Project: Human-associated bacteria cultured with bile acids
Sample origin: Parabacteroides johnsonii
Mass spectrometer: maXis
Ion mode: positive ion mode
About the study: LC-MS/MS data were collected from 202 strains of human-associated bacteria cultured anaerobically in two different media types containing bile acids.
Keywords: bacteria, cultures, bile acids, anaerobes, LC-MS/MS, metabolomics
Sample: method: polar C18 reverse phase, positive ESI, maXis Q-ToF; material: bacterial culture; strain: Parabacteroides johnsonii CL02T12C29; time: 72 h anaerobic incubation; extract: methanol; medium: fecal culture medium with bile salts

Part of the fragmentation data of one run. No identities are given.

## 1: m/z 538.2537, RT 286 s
strong (>30%): 502.2319 538.2505
medium (5-30%): 99.9899 115.9618 135.1190 141.9872 188.1463 209.0751 240.8881 253.0737 255.9162 264.2738 290.9103 304.2264 310.1385 317.1644 341.8791 348.3219 354.9534 355.8922 381.0514 382.9685 384.8354 392.0255 404.2767 441.9132 448.1960 459.2075 459.3343 467.7916 474.2921 504.2313 504.2844 520.2356 521.2529 521.6066

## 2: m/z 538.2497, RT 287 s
strong (>30%): 538.2517
medium (5-30%): 502.2293 520.2349 521.2424 521.5833
weak (<5%): 86.0942 95.0886 117.9983 124.0436 134.9210 167.0106 200.9588 233.0167 233.1826 239.0897 240.9640 252.1798 254.1159 259.1275 260.9002 293.0341 300.0107 315.8014 321.9529 329.0363 400.8262 401.2580 408.4882 426.1782 447.7808 449.0549 501.3911 503.2528 522.2417 524.2759 534.1717

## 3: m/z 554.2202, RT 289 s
strong (>30%): 357.2772
medium (5-30%): 125.0978 134.0219 148.1188 167.1092 195.1347 202.0208 209.1480 231.2025 234.9590 238.0491 258.0311 261.0108 261.1841 265.1016 276.2003 290.9619 304.0013 309.8756 339.2689 356.8254 357.0684 358.2758 367.8626 374.0746 387.1561 410.9332 423.0221 427.5230 427.6924 477.9884 481.4662 484.0551 504.9887 516.2093 536.2357

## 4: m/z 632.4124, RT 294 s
strong (>30%): 355.2633
medium (5-30%): 356.2676 373.2732 374.2748 447.2426 465.2537 466.2574 483.2632
weak (<5%): 319.2435 337.2525 357.2719 419.2637 431.2764 448.2460 484.2676

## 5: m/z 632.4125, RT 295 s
strong (>30%): 355.2640
medium (5-30%): 356.2666 373.2758 374.2788 431.2764 447.2407 465.2529 466.2575 483.2643
weak (<5%): 159.1172 213.1610 245.1518 319.2396 337.2515 357.2712 437.7737 448.2440

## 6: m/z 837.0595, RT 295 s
strong (>30%): 431.2773
medium (5-30%): 355.2635 373.2739 426.3211 432.2808 449.2880
weak (<5%): 356.2679 374.2769 433.2845 450.2912

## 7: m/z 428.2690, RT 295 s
strong (>30%): 355.2636
medium (5-30%): 213.1624 259.1730 356.2669 357.2722
weak (<5%): 119.0845 147.1178 159.1183 193.1247 199.1464 227.1790 245.1528 247.1732 255.2098 273.1837 319.2414 320.2466 337.2541 373.2778 374.2801 411.2245

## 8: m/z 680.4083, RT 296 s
strong (>30%): 355.2643 356.2682 373.2765
medium (5-30%): 357.2717 410.2585 428.2611 437.2757 437.7751 447.2364 465.2511 466.2560 545.2263 623.9117 624.4235 651.3716
weak (<5%): 215.1162 334.7019 338.2574 374.2770 401.2530 448.2403 483.2664 503.2499 508.2141 547.2242 557.1963 584.2614 591.3105 608.3148 614.9064 623.4084 623.9619 624.9067 632.4063 632.9171 633.4122

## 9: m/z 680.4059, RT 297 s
strong (>30%): 355.2623
medium (5-30%): 337.2549 356.2676 373.2730 374.2753 428.2790 431.2808 438.1948 447.2364 465.2576 623.9061 632.4161 632.9141 633.4014
weak (<5%): 121.0982 209.1387 277.1466 400.7454 419.7613 435.2176 437.2779 437.7751 448.2415 453.2659 455.2040 466.2506 470.7877 473.7572 545.2150 596.3972 605.3923 630.3319 651.3829 660.8272 660.9152 661.3922

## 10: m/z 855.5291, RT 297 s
strong (>30%): 447.2458 855.5297
medium (5-30%): 355.2647 431.2811 448.2448 465.2476
weak (<5%): 110.0709 163.1468 287.0909 337.2177 339.2632 342.1006 358.2454 414.3030 432.2688 445.2297 446.2203 446.2581 449.1037 449.2538 466.2452 483.2664 484.2673 492.3226 524.2184 616.8931 624.8591 633.3740 651.8815 653.3934 728.3450 731.9245 738.4254 753.3209 775.1798 839.4413

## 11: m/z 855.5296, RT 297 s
strong (>30%): 414.2955 447.2436 465.2545 855.5312
medium (5-30%): 146.0672 226.1508 241.1610 322.2512 338.2133 355.2742 356.2681 379.2041 411.2346 431.2886 432.2888 448.2433 449.2508 451.1924 453.2498 454.2583 466.2579 467.2863 470.2184 483.1557 483.2625 484.2672 500.2810 526.2368 601.5787 615.3595 651.3890 652.3872 653.4218 659.8252 677.8341 678.3359

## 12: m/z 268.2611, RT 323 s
strong (>30%): 186.2202
medium (5-30%): 111.0801 120.0138 124.9311 130.9992 136.9295 137.0847 141.9752 152.0576 174.8999 188.8699 189.1229 194.0355 194.9124 200.0288 203.0265 209.0750 219.8973 220.9261 226.9537 230.7344 234.8858 241.2722 242.0170 262.0143 263.9359 266.1959

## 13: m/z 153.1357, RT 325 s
strong (>30%): 153.1396
medium (5-30%): 82.0648 85.0394 97.9380 99.0856 109.0328 111.0941 118.9185 125.1093 130.9683 138.0856 145.0187

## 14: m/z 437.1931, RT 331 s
strong (>30%): 437.1962
medium (5-30%): 228.9976
weak (<5%): 84.0427 110.9750 119.0847 134.9726 141.9665 144.9891 147.0327 154.9807 176.0613 178.8719 196.1241 205.9162 207.0978 212.1431 213.1588 220.9317 258.1891 272.9245 275.9182 277.8177 288.9077 293.0718 300.8261 303.1309 312.6690 315.3651 320.1273 342.7550 353.7156 357.8198 365.9560 393.0787 419.1769 434.6627

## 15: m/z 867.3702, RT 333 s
strong (>30%): 453.1702 454.1728
medium (5-30%): 437.1903 438.1937 455.1689
weak (<5%): 91.0532 129.0978 167.9888 187.0842 208.9635 261.0486 315.9816 319.1529 366.8434 374.8108 403.2384 427.8817 436.7151 451.2646 452.9061 456.1879 467.9408 479.1254 523.1518 534.3815 542.7498 552.8860 563.7664 569.3012 587.0807 593.9015 653.9696 671.7119 746.9508 781.0146 803.3284

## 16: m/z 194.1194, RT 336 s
strong (>30%): 107.0492 135.0441
medium (5-30%): 79.0531 84.9609 108.0539 118.9249 133.0648 134.9216 136.0426 136.9306 138.9647 140.9503 145.9008 150.8658 154.9401 165.0787 188.9170 194.1160
weak (<5%): 80.0496

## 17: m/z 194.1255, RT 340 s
strong (>30%): 107.0482 135.0441
medium (5-30%): 84.9614 90.9023 100.9350 103.9559 108.0485 114.9671 118.9158 134.8969 136.0544 163.0731 172.9159 178.1263 189.0256
weak (<5%): 96.8947 100.0765

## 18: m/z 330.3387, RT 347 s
strong (>30%): 330.3400
medium (5-30%): 87.0820 88.0797 102.0916 105.0715 115.0386 135.9259 142.9531 146.0577 147.1182 158.9292 162.9186 170.1535 188.0210 192.9028 194.8495 199.0770 202.8954 206.9079 211.0864 213.9792 228.8587 241.8076 244.8407 254.8873 263.8691 263.9023 281.0231 284.9265 296.9483 300.8985 307.0411 309.0501 312.3510 313.2050 326.8696

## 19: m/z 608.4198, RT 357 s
strong (>30%): 357.2797
medium (5-30%): 339.2680 358.2842 431.2467 449.2602 450.2637 467.2703
weak (<5%): 135.1190 149.1355 195.1367 215.1793 221.1579 359.2870 403.2699 412.2761 413.2340 421.2809 432.2531 468.2712 608.4195

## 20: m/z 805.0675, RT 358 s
strong (>30%): 415.2828
medium (5-30%): 357.2798 416.2863 433.2933 608.4203
weak (<5%): 434.2976 608.9219 609.4224

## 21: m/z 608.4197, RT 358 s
strong (>30%): 357.2796
medium (5-30%): 339.2693 358.2826 431.2484 449.2580 450.2650 467.2711 608.4207
weak (<5%): 221.1531 243.2113 247.1709 261.1857 263.2022 275.1987 321.2614 359.2925 394.2641 403.2698 412.2730 432.2493 468.2692

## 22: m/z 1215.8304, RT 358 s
strong (>30%): 823.5403 824.5436
medium (5-30%): 431.2552 825.5443
weak (<5%): 826.5560 829.5602

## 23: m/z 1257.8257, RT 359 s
strong (>30%): 473.2417 475.2382
medium (5-30%): 474.2432 476.2417 865.5301
weak (<5%): 829.5610 866.5386 867.5336

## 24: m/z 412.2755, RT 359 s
strong (>30%): 357.2795
medium (5-30%): 79.0523 107.0845 119.0842 135.1183 161.1318 175.1483 189.1651 203.1811 221.1528 247.1699 263.1964 321.2583 337.2506 339.2662 358.2832 359.2860 394.2632 395.2208 396.2273
weak (<5%): 95.0787 121.1001 148.1224 149.0987 151.1411 158.2070 177.1221 178.1669 215.1801 218.2018 235.1718 249.1872 259.2061 275.2035 297.0210 391.8838

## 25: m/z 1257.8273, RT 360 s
strong (>30%): 473.2420
medium (5-30%): 474.2440 475.2386 476.2442 865.5275
weak (<5%): 829.5651 867.5323

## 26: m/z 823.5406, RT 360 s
strong (>30%): 437.1948 823.5391
medium (5-30%): 127.0879 336.1667 411.2018 415.2821 426.1382 431.2632 433.1238 437.2699 439.3029 447.2402 449.2613 450.2609 452.2766 469.2726 553.8271 614.7524 620.3941 627.3886 627.8936 628.4129 691.0427 821.4280
weak (<5%): 188.9826 326.1610 358.2782 432.2484 447.1565 448.2216 467.2638 547.7516 624.4665 635.8834 778.9589 784.7388

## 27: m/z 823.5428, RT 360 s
strong (>30%): 431.2654 823.5361
medium (5-30%): 219.1261 357.2785 430.2123 432.2192 432.2620 437.1943 437.2805 440.6953 447.2209 449.2639 467.2711 482.8658 494.7698 552.3458 559.3307 618.4147 627.8894 665.8524 687.9849 733.4052 769.2762
weak (<5%): 281.1420 356.2766 395.1942 410.1378 411.1866 415.2081 429.2531 435.2549 450.2616 600.2702 619.3791 627.3957 723.0541

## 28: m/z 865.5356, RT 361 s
strong (>30%): 473.2432
medium (5-30%): 357.2813 437.2646 438.2647 454.1758 457.2255 474.2428 475.2418 476.2390 478.3008 479.2177 534.6774 604.2927 627.8950 629.3843 631.2477 823.5422
weak (<5%): 80.9440 82.9435 217.2065 358.2663 395.1319 436.2743 449.2661 475.4363 608.2759 621.1484 635.3802 635.8745 652.3652 660.6668 778.2128 799.3979 807.5601 832.5507 841.5079

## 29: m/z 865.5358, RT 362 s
strong (>30%): 437.2618 473.2397 475.7958
medium (5-30%): 80.9469 82.9445 131.9771 337.2748 357.2762 449.2692 458.3471 474.2507 475.2370 476.2990 476.3801 520.3365 669.7305 673.3525 805.7738 823.5431 824.5311 825.5505
weak (<5%): 221.0963 255.1475 255.2167 352.1057 415.2740 433.2823 467.2716 476.2304 476.7905 489.1710 624.3436 697.0124 721.6723 750.2045 843.0276

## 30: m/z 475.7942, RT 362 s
strong (>30%): 184.0711 280.1486 395.2262 415.2825 416.2847 431.2463 437.2666 449.2594 450.2625 467.2665
medium (5-30%): 80.9482 106.9510 139.0319 172.9510 240.0952 249.1515 257.1452 280.2986 281.1442 289.1573 292.1570 319.1864 334.3022 337.0434 337.2091 337.2849 338.2198 391.1750 405.1584 418.4335 432.2709 433.2830 449.6983 451.2560 456.1917 474.2310
